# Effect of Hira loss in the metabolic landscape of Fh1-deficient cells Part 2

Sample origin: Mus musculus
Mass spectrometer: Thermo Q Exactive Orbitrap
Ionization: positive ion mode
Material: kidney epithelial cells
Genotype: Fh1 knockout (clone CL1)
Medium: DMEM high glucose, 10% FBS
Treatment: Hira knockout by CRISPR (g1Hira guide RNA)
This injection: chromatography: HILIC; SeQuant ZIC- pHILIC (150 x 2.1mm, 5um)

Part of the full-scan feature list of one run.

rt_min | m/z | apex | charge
2.68 | 343.295 | 6.4e5 | -
2.68 | 295.165 | 5.7e5 | -
2.68 | 468.308 | 5.7e5 | -
2.68 | 247.166 | 4.9e5 | -
2.68 | 399.212 | 4.6e5 | -
2.68 | 480.344 | 4.5e5 | -
2.68 | 431.198 | 4.2e5 | -
2.68 | 262.143 | 4.2e5 | -
2.68 | 601.334 | 3.8e5 | -
2.68 | 318.300 | 3.6e5 | -
2.68 | 82.053 | 3.6e5 | -
2.68 | 330.202 | 3.6e5 | -
2.68 | 452.277 | 3.5e5 | -
2.68 | 120.066 | 3.2e5 | -
2.68 | 240.170 | 3.2e5 | -
2.68 | 111.055 | 3.0e5 | -
2.68 | 608.385 | 2.8e5 | -
2.68 | 274.274 | 2.5e5 | -
2.68 | 96.044 | 2.2e5 | -
2.68 | 329.160 | 1.9e5 | -
2.68 | 227.139 | 1.9e5 | -
2.68 | 126.091 | 1.9e5 | -
2.68 | 452.394 | 1.8e5 | -
2.68 | 209.128 | 1.7e5 | -
2.68 | 89.071 | 1.6e5 | -
2.68 | 89.060 | 1.6e5 | -
2.68 | 155.118 | 1.6e5 | -
2.68 | 264.144 | 1.4e5 | -
2.68 | 112.076 | 1.3e5 | -
2.68 | 468.389 | 1.3e5 | -
2.68 | 186.112 | 1.3e5 | -
2.70 | 147.076 | 1.3e6 | -
2.70 | 161.092 | 1.3e6 | -
2.70 | 193.108 | 1.1e6 | -
2.70 | 209.102 | 1.0e6 | -
2.70 | 134.060 | 9.8e5 | -
2.70 | 306.181 | 9.1e5 | -
2.70 | 380.255 | 7.6e5 | -
2.70 | 124.052 | 6.5e5 | -
2.70 | 509.185 | 5.8e5 | -
2.70 | 250.093 | 5.3e5 | -
2.70 | 131.016 | 5.1e5 | -
2.70 | 242.118 | 5.1e5 | -
2.70 | 314.180 | 5.0e5 | -
2.70 | 294.145 | 5.0e5 | -
2.70 | 101.071 | 4.8e5 | -
2.70 | 286.176 | 4.7e5 | -
2.70 | 342.373 | 4.5e5 | -
2.70 | 170.117 | 4.3e5 | -
2.70 | 140.082 | 4.1e5 | -
2.70 | 272.186 | 4.0e5 | -
2.70 | 187.108 | 3.7e5 | -
2.70 | 167.086 | 3.6e5 | -
2.70 | 269.161 | 3.5e5 | -
2.70 | 116.071 | 3.2e5 | -
2.70 | 633.418 | 3.1e5 | -
2.70 | 210.112 | 2.9e5 | -
2.70 | 245.149 | 2.9e5 | -
2.70 | 165.113 | 2.9e5 | -
2.70 | 102.055 | 2.8e5 | -
2.70 | 244.263 | 2.8e5 | -
2.70 | 154.086 | 2.7e5 | -
2.70 | 147.024 | 2.7e5 | -
2.70 | 86.096 | 2.7e5 | -
2.70 | 284.294 | 2.6e5 | -
2.70 | 183.102 | 2.6e5 | -
2.70 | 180.102 | 2.4e5 | -
2.70 | 124.100 | 2.3e5 | -
2.70 | 198.112 | 2.2e5 | -
2.70 | 157.097 | 2.2e5 | -
2.70 | 140.071 | 2.0e5 | -
2.70 | 186.221 | 2.0e5 | -
2.70 | 113.071 | 1.8e5 | -
2.70 | 240.136 | 1.7e5 | -
2.70 | 129.102 | 1.7e5 | -
2.72 | 215.139 | 8.4e5 | -
2.72 | 150.055 | 8.4e5 | -
2.72 | 88.076 | 6.9e5 | -
2.72 | 261.121 | 5.9e5 | -
2.72 | 147.026 | 5.5e5 | -
2.72 | 257.149 | 5.1e5 | -
2.72 | 342.202 | 3.3e5 | -
2.72 | 505.222 | 2.6e5 | -
2.72 | 644.848 | 2.5e5 | -
2.72 | 254.160 | 2.0e5 | -
2.72 | 80.049 | 1.7e5 | -
2.74 | 124.076 | 1.2e6 | -
2.74 | 244.154 | 5.2e5 | -
2.74 | 347.140 | 5.2e5 | -
2.74 | 135.063 | 4.4e5 | -
2.74 | 266.138 | 3.8e5 | -
2.74 | 142.086 | 3.1e5 | -
2.74 | 203.102 | 2.9e5 | -
2.74 | 218.139 | 1.8e5 | -
2.74 | 148.097 | 1.7e5 | -
2.76 | 90.091 | 4.0e5 | -
2.76 | 95.060 | 3.5e5 | -
2.76 | 143.081 | 1.8e5 | -
2.76 | 172.042 | 1.5e5 | -
2.78 | 170.101 | 3.4e5 | -
2.78 | 213.122 | 1.9e5 | -
2.78 | 241.079 | 1.8e5 | -
2.81 | 79.021 | 9.2e5 | -
2.81 | 219.098 | 4.6e5 | -
2.81 | 137.046 | 3.6e5 | -
2.81 | 166.093 | 1.6e5 | -
2.81 | 780.551 | 1.4e5 | -
2.85 | 148.043 | 9.7e5 | -
2.85 | 146.165 | 5.5e5 | -
2.85 | 315.158 | 3.3e5 | -
2.85 | 610.214 | 2.0e5 | -
2.85 | 399.127 | 1.4e5 | -
2.85 | 258.108 | 1.3e5 | -
2.87 | 309.326 | 3.4e5 | -
2.87 | 157.170 | 3.1e5 | -
2.87 | 283.103 | 2.4e5 | -
2.87 | 216.066 | 2.3e5 | -
2.87 | 302.149 | 1.9e5 | -
2.89 | 377.145 | 5.6e5 | 1
2.89 | 139.015 | 1.5e5 | -
2.91 | 98.984 | 5.2e5 | -
2.91 | 163.054 | 3.7e5 | -
2.91 | 151.061 | 3.3e5 | -
2.91 | 186.124 | 1.3e5 | -
2.93 | 90.055 | 2.6e5 | -
2.95 | 112.087 | 9.2e5 | -
2.95 | 220.127 | 7.5e5 | -
2.95 | 220.084 | 4.9e5 | -
2.95 | 126.066 | 3.9e5 | -
2.95 | 99.055 | 3.8e5 | -
2.95 | 128.082 | 3.0e5 | -
2.95 | 208.118 | 2.6e5 | -
2.95 | 220.135 | 2.6e5 | -
2.95 | 217.119 | 2.3e5 | -
2.95 | 405.200 | 1.9e5 | -
2.95 | 129.066 | 1.5e5 | -
2.95 | 156.102 | 1.3e5 | -
2.97 | 184.097 | 1.4e6 | 1
2.97 | 79.021 | 9.2e5 | -
2.97 | 221.115 | 8.7e5 | -
2.97 | 258.074 | 7.0e5 | -
2.97 | 323.181 | 5.0e5 | 1
2.97 | 175.108 | 3.4e5 | -
2.97 | 175.053 | 2.9e5 | -
2.97 | 160.097 | 2.6e5 | -
2.97 | 385.196 | 2.1e5 | -
2.97 | 475.170 | 1.9e5 | -
2.97 | 98.023 | 1.8e5 | -
2.97 | 482.405 | 1.6e5 | -
2.97 | 247.144 | 1.4e5 | -
2.99 | 453.187 | 1.2e6 | 1
2.99 | 191.048 | 7.4e5 | -
2.99 | 480.231 | 2.2e5 | -
2.99 | 305.124 | 1.8e5 | -
2.99 | 174.112 | 1.7e5 | -
3.01 | 88.022 | 6.0e5 | -
3.01 | 390.223 | 4.1e5 | -
3.01 | 90.055 | 3.6e5 | -
3.01 | 246.114 | 2.4e5 | -
3.01 | 260.149 | 2.1e5 | -
3.01 | 483.192 | 2.0e5 | -
3.01 | 307.186 | 1.3e5 | -
3.04 | 88.076 | 6.1e5 | -
3.04 | 98.984 | 5.2e5 | -
3.04 | 264.082 | 1.6e5 | -
3.06 | 255.145 | 3.4e5 | -
3.10 | 79.021 | 1.1e6 | -
3.10 | 257.113 | 2.2e5 | -
3.12 | 251.077 | 6.1e5 | -
3.12 | 132.065 | 3.1e5 | -
3.12 | 164.092 | 2.4e5 | -
3.12 | 182.056 | 2.0e5 | -
3.12 | 273.059 | 1.6e5 | -
3.14 | 98.984 | 5.3e5 | -
3.14 | 137.046 | 5.0e5 | -
3.14 | 162.112 | 2.0e5 | -
3.14 | 479.192 | 1.5e5 | -
3.16 | 258.108 | 5.6e5 | -
3.16 | 189.087 | 3.5e5 | -
3.16 | 180.077 | 2.7e5 | -
3.16 | 182.102 | 1.3e5 | -
3.16 | 486.281 | 1.3e5 | -
3.18 | 112.051 | 6.5e5 | -
3.18 | 212.081 | 1.4e5 | -
3.20 | 207.113 | 1.4e6 | 1
3.20 | 171.076 | 1.1e6 | 1
3.20 | 146.081 | 9.8e5 | -
3.20 | 86.060 | 7.6e5 | -
3.20 | 205.119 | 3.5e5 | -
3.20 | 197.128 | 2.7e5 | -
3.20 | 409.175 | 2.6e5 | 1
3.20 | 165.076 | 2.0e5 | -
3.20 | 282.298 | 1.3e5 | -
3.23 | 138.066 | 3.2e5 | -
3.23 | 128.071 | 2.3e5 | -
3.23 | 176.092 | 1.3e5 | -
3.23 | 211.069 | 1.3e5 | -
3.25 | 246.145 | 3.3e5 | -
3.25 | 425.214 | 1.4e5 | -
3.27 | 212.087 | 3.2e5 | -
3.27 | 137.059 | 2.6e5 | -
3.27 | 347.149 | 1.7e5 | -
3.27 | 192.086 | 1.6e5 | -
3.27 | 242.158 | 1.4e5 | -
3.29 | 86.096 | 6.7e5 | -
3.29 | 141.113 | 4.5e5 | -
3.29 | 126.066 | 2.7e5 | -
3.29 | 106.086 | 1.4e5 | -
3.31 | 276.196 | 3.7e5 | -
3.33 | 215.139 | 5.5e5 | 1
3.37 | 114.078 | 1.7e5 | -
3.39 | 114.032 | 3.3e5 | -
3.39 | 114.060 | 2.8e5 | -
3.39 | 88.112 | 1.5e5 | -
3.41 | 114.069 | 8.6e5 | -
3.41 | 241.154 | 8.3e5 | -
3.41 | 352.198 | 4.0e5 | -
3.41 | 114.061 | 3.6e5 | -
3.41 | 114.055 | 2.7e5 | -
3.41 | 114.100 | 2.5e5 | -
3.41 | 442.064 | 2.3e5 | -
3.41 | 221.138 | 1.3e5 | -
3.44 | 136.048 | 7.4e5 | -
3.44 | 229.155 | 5.2e5 | -
3.44 | 440.067 | 2.3e5 | -
3.44 | 516.291 | 1.7e5 | -
3.44 | 155.093 | 1.7e5 | -
3.46 | 166.072 | 1.1e6 | -
3.46 | 158.118 | 5.3e5 | -
3.46 | 98.984 | 5.1e5 | -
3.46 | 281.295 | 4.9e5 | -
3.46 | 88.076 | 4.4e5 | -
3.46 | 307.143 | 3.6e5 | -
3.46 | 86.071 | 2.7e5 | -
3.46 | 496.276 | 2.4e5 | -
3.46 | 366.152 | 2.3e5 | -
3.46 | 504.343 | 1.9e5 | -
3.46 | 347.136 | 1.5e5 | -
3.46 | 426.234 | 1.3e5 | -
3.48 | 252.997 | 6.3e5 | -
3.48 | 149.117 | 2.0e5 | -
3.50 | 137.046 | 7.0e5 | -
3.50 | 118.065 | 6.6e5 | -
3.52 | 461.138 | 1.5e5 | -
3.54 | 302.305 | 3.8e5 | -
3.54 | 146.118 | 2.5e5 | -
3.54 | 212.103 | 2.5e5 | -
3.54 | 370.233 | 2.4e5 | -
3.54 | 196.080 | 1.9e5 | -
3.54 | 246.133 | 1.3e5 | -
3.56 | 91.054 | 2.2e5 | -
3.56 | 275.075 | 2.0e5 | -
3.56 | 298.114 | 1.8e5 | -
3.56 | 237.169 | 1.4e5 | -
3.56 | 172.075 | 1.3e5 | -
3.58 | 556.362 | 2.5e5 | -
3.58 | 549.299 | 2.0e5 | -
3.58 | 186.076 | 1.9e5 | -
3.58 | 756.552 | 1.6e5 | -
3.60 | 166.074 | 7.0e5 | -
3.60 | 166.069 | 5.6e5 | -
3.60 | 492.087 | 4.2e5 | -
3.60 | 119.073 | 3.1e5 | -
3.60 | 447.160 | 2.5e5 | -
3.60 | 232.129 | 2.5e5 | -
3.62 | 166.146 | 8.6e5 | -
3.62 | 259.069 | 5.7e5 | -
3.62 | 294.154 | 4.7e5 | -
3.62 | 105.070 | 3.9e5 | -
3.62 | 79.053 | 2.9e5 | -
3.62 | 512.249 | 2.9e5 | -
3.62 | 385.101 | 2.4e5 | -
3.62 | 478.254 | 2.3e5 | -
3.64 | 377.174 | 1.2e6 | 1
3.64 | 237.087 | 1.2e6 | -
3.64 | 79.021 | 1.1e6 | -
3.64 | 194.118 | 8.8e5 | -
3.64 | 148.076 | 6.6e5 | -
3.64 | 77.038 | 6.3e5 | -
3.64 | 212.084 | 4.7e5 | -
3.64 | 421.138 | 4.1e5 | -
3.64 | 494.084 | 4.0e5 | -
3.64 | 175.108 | 3.7e5 | -
3.64 | 505.221 | 1.8e5 | -
3.66 | 210.050 | 1.2e6 | -
3.66 | 188.068 | 9.9e5 | -
3.66 | 331.165 | 4.9e5 | -
3.66 | 102.046 | 4.4e5 | -
3.66 | 93.070 | 4.0e5 | -
3.66 | 760.583 | 3.8e5 | -
3.66 | 568.311 | 3.0e5 | -
3.66 | 209.092 | 1.7e5 | -
3.68 | 91.054 | 7.6e5 | -
3.68 | 548.296 | 5.5e5 | -
3.68 | 98.984 | 4.5e5 | -
3.68 | 203.103 | 4.4e5 | -
3.68 | 161.107 | 4.4e5 | -
3.68 | 119.073 | 4.2e5 | -
3.68 | 226.082 | 4.0e5 | -
3.68 | 733.556 | 2.7e5 | -
3.71 | 212.105 | 4.6e5 | -
3.71 | 121.065 | 4.3e5 | -
3.71 | 77.038 | 4.2e5 | -
3.71 | 120.093 | 3.8e5 | -
3.71 | 393.201 | 2.1e5 | -
3.71 | 300.289 | 2.0e5 | -
3.71 | 254.111 | 2.0e5 | -
3.71 | 165.078 | 1.5e5 | -
3.73 | 193.095 | 1.0e6 | -
3.73 | 166.029 | 8.5e5 | -
3.73 | 236.073 | 4.5e5 | -
3.73 | 120.118 | 4.0e5 | -
3.73 | 120.046 | 3.9e5 | -
3.73 | 288.149 | 2.4e5 | -
3.73 | 150.058 | 2.4e5 | -
3.73 | 252.049 | 2.0e5 | -
3.73 | 120.097 | 1.5e5 | -
3.75 | 446.219 | 5.1e5 | -
3.75 | 405.221 | 4.7e5 | -
3.75 | 339.621 | 4.3e5 | -
3.75 | 101.060 | 3.0e5 | -
3.75 | 209.069 | 2.3e5 | -
3.77 | 261.121 | 4.3e5 | -
3.77 | 394.189 | 2.8e5 | -
3.77 | 137.081 | 2.6e5 | -
3.77 | 298.166 | 2.0e5 | -
3.77 | 761.587 | 1.7e5 | -
3.77 | 424.186 | 1.6e5 | -
3.79 | 281.140 | 7.6e5 | -
3.79 | 212.087 | 4.5e5 | -
3.79 | 280.144 | 1.8e5 | -
3.79 | 356.154 | 1.4e5 | -
3.81 | 212.085 | 4.5e5 | -
3.81 | 195.123 | 2.4e5 | -
3.81 | 216.066 | 2.2e5 | -
3.81 | 138.066 | 1.6e5 | -
3.81 | 191.111 | 1.4e5 | -
3.81 | 191.128 | 1.3e5 | -
3.81 | 246.133 | 1.3e5 | -
3.83 | 88.076 | 4.7e5 | -
3.83 | 90.091 | 2.2e5 | -
3.83 | 157.170 | 2.2e5 | -
3.83 | 137.081 | 2.2e5 | -
3.83 | 262.118 | 1.9e5 | -
3.83 | 412.235 | 1.7e5 | -
3.85 | 141.113 | 4.0e5 | -
3.85 | 330.059 | 1.5e5 | -
3.85 | 146.081 | 1.4e5 | -
3.85 | 229.155 | 1.3e5 | -
3.85 | 200.172 | 1.3e5 | -
3.87 | 191.085 | 7.0e5 | -
3.87 | 212.105 | 3.6e5 | -
3.87 | 162.022 | 2.3e5 | -
3.87 | 346.031 | 2.3e5 | -
3.87 | 342.202 | 1.5e5 | -
3.87 | 139.098 | 1.5e5 | -
3.90 | 262.165 | 1.3e6 | 1
3.90 | 404.236 | 2.1e5 | -
3.90 | 315.158 | 1.8e5 | -
3.92 | 132.096 | 2.4e5 | -
3.92 | 221.092 | 1.9e5 | -
3.94 | 179.048 | 5.7e5 | -
3.94 | 276.196 | 3.9e5 | -
3.94 | 158.081 | 2.6e5 | -
3.94 | 347.170 | 2.3e5 | -
3.94 | 246.123 | 2.0e5 | -
3.94 | 164.092 | 1.4e5 | -
3.94 | 127.087 | 1.3e5 | -
3.96 | 148.097 | 1.4e6 | 1
3.96 | 144.102 | 6.7e5 | -
3.96 | 212.081 | 1.5e5 | -
3.98 | 137.046 | 2.7e5 | -
3.98 | 256.165 | 1.6e5 | -
3.98 | 186.124 | 1.3e5 | -
4.00 | 228.098 | 6.4e5 | -
4.00 | 105.074 | 2.2e5 | -
4.00 | 306.181 | 1.5e5 | -
4.00 | 212.109 | 1.3e5 | -
4.02 | 159.113 | 6.0e5 | -
4.02 | 88.076 | 4.1e5 | -
4.02 | 240.142 | 3.6e5 | -
4.02 | 198.087 | 2.0e5 | -
4.02 | 608.384 | 1.9e5 | -
4.02 | 174.992 | 1.7e5 | -
4.04 | 439.185 | 1.7e5 | -
4.04 | 462.097 | 1.4e5 | -
4.06 | 86.093 | 1.8e5 | -
4.06 | 401.248 | 1.8e5 | -
4.08 | 112.051 | 1.5e6 | -
4.08 | 161.092 | 5.8e5 | -
4.08 | 76.076 | 3.4e5 | -
4.08 | 126.091 | 1.6e5 | -
4.10 | 184.061 | 3.3e5 | -
4.10 | 116.107 | 1.5e5 | -
4.13 | 132.087 | 8.2e5 | -
4.13 | 132.114 | 5.9e5 | -
4.13 | 132.082 | 5.1e5 | -
4.13 | 193.155 | 2.1e5 | -
4.13 | 201.087 | 1.7e5 | -
4.15 | 132.142 | 7.8e5 | -
